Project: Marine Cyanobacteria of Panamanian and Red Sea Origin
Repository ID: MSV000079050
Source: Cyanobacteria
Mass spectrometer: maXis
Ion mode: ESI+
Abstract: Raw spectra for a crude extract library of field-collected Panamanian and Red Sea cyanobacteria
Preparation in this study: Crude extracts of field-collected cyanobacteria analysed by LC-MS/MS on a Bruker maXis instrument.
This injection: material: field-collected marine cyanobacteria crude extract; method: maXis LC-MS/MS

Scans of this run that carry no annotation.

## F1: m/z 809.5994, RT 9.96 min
244.1359=5 418.2930=8
419.2900=4 703.4744=3
806.3947=4 807.4797=5
809.5901=100

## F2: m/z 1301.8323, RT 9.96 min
161.0900=8 552.2781=8
639.2800=100 640.2875=44
641.2908=15 643.5161=35
644.5226=11 645.2690=9
685.5259=27 686.5281=9

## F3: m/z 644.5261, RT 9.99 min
494.2584=14 539.2552=18
552.2756=21 553.2734=44
554.2772=45 555.2811=22
581.2620=10 640.2844=27
641.2882=100 642.2920=63

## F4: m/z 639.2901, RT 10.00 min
479.2457=21 493.2612=13
523.2346=8 537.2507=21
538.2525=9 547.2333=9
551.2645=18 552.2749=71
553.2778=26 639.2829=100

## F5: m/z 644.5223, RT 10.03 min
480.2429=27 529.4361=29
537.2258=32 539.2582=23
553.2745=31 554.2734=34
641.2878=72 641.4939=26
642.2824=67 644.5179=100

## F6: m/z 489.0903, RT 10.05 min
121.0304=5 149.0236=100
150.0269=16 172.9545=12
174.9511=7 205.0860=4
245.0797=5 417.0260=21
419.0160=7 420.0241=7

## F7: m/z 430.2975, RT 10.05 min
262.3225=7 318.1704=10
363.3734=6 364.3780=6
376.2177=8 427.3373=10
428.4186=10 430.2917=100

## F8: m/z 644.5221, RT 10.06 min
295.1943=25 397.1939=27
529.4315=53 530.4329=42
538.2327=31 560.3412=30
623.2828=33 624.4552=33
642.4125=31 644.5186=100

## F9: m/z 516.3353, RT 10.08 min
161.0927=5 202.1258=9
203.1292=6 230.1170=6
239.2357=5 248.1295=16
257.2517=5 266.1478=10
344.1843=6 516.3318=100

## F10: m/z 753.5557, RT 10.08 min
135.1208=5 313.2793=6
339.2867=7 405.1931=6
497.3105=22 499.3312=7
750.5905=6 751.4560=5
751.5844=7 753.5471=100

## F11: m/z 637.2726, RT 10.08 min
491.2464=13 493.2531=9
501.2260=13 550.2604=54
551.2619=21 552.2740=10
634.4879=12 635.3765=12
635.4816=11 637.2664=100

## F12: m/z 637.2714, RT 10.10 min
491.2446=31 492.2488=27
501.2299=22 535.2308=10
550.2593=100 551.2608=48
552.2690=27 563.2264=14
635.3731=11 637.2666=57
